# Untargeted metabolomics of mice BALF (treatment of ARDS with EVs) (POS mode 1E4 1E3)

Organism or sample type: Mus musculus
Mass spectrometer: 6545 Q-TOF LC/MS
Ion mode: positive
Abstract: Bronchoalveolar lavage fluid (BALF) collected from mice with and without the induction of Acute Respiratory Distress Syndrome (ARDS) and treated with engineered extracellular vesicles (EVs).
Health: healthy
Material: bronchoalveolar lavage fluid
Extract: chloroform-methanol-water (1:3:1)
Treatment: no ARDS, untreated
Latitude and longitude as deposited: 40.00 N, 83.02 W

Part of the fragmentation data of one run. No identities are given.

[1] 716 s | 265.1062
> 84.960 1000
> 265.105 739
> 201.060 371
> 57.068 313
> 187.027 283
> 191.106 272
> 138.995 235
> 232.991 210
> 189.057 209
> 135.079 200
> 197.009 171
> 169.937 164
> 215.938 152
> 218.895 147
> 233.132 130
> 219.028 102
> 175.039 93
> 178.965 92
> 218.996 78
> 214.938 70
> 201.102 70
> 236.280 69

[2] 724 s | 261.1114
> 261.111 1000
> 242.980 583
> 128.986 484
> 100.113 478
> 143.161 396
> 139.044 394
> 211.003 284
> 225.015 259
> 191.936 257
> 154.121 235
> 243.065 234
> 198.910 215
> 196.857 206
> 214.968 198
> 168.905 157
> 136.916 155
> 210.146 125
> 211.164 116
> 193.913 101
> 211.119 83
> 207.022 79
> 107.942 73

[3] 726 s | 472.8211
> 472.820 1000
> 454.310 53
> 296.203 44
> 98.094 29
> 419.841 27
> 408.792 23
> 468.315 22
> 359.229 21
> 463.814 21
> 372.237 16
> 463.313 15
> 409.381 9
> 151.078 8
> 302.684 8
> 436.920 8
> 442.060 8
> 428.966 8

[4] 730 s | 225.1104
> 192.943 1000
> 188.964 815
> 192.971 782
> 76.926 590
> 148.952 552
> 225.109 262
> 84.961 234
> 94.949 229
> 206.956 78
> 180.004 72
> 193.019 28

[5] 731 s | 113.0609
> 113.060 1000
> 84.960 422
> 81.028 60
> 55.019 54
> 98.041 13
> 85.004 11

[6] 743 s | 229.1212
> 93.070 1000
> 55.052 563
> 229.120 537
> 211.002 300
> 169.043 245
> 197.048 231
> 128.059 197
> 84.959 156
> 178.970 124
> 93.117 54

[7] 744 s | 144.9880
> 84.960 1000
> 144.989 637
> 98.989 202
> 61.036 60
> 136.948 41
> 101.983 40
> 127.003 38
> 127.077 36
> 116.961 28
> 113.026 27
> 68.981 23

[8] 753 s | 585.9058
> 585.906 1000
> 583.686 9
> 519.162 6

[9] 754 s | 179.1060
> 117.000 1000
> 129.958 989
> 117.029 959
> 131.006 637
> 84.995 537
> 116.929 478
> 86.023 344
> 84.959 266
> 151.026 193
> 103.014 184
> 161.023 163
> 67.052 81
> 147.040 78
> 129.991 62
> 86.049 35
> 130.012 31

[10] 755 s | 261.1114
> 261.110 1000
> 217.050 473
> 113.028 415
> 84.959 343
> 109.061 236
> 170.055 232
> 156.944 210
> 117.000 147
> 183.068 115
> 104.099 102
> 224.910 102
> 170.068 82
> 109.089 37
> 113.066 25
> 176.999 20

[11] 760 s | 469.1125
> 469.113 1000
> 103.076 270
> 444.542 178
> 384.862 120
> 214.914 116
> 239.232 112
> 59.048 108
> 189.097 108
> 203.077 101
> 344.897 92
> 241.170 91
> 226.922 90
> 133.090 86
> 409.260 85
> 249.138 75
> 168.982 72
> 309.066 70
> 247.089 70
> 342.858 66
> 433.131 65
> 433.268 62
> 440.350 52

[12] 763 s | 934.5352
> 934.536 1000
> 923.298 79
> 733.248 78
> 729.739 78
> 931.545 77
> 932.776 70
> 927.416 53
> 907.460 42
> 926.401 40
> 924.085 26
> 729.864 25
> 852.307 17
> 837.695 17
> 932.469 16
> 729.824 15
> 465.485 15
> 905.155 11
> 437.318 11
> 733.372 10
> 931.762 10
> 312.120 10
> 927.498 9
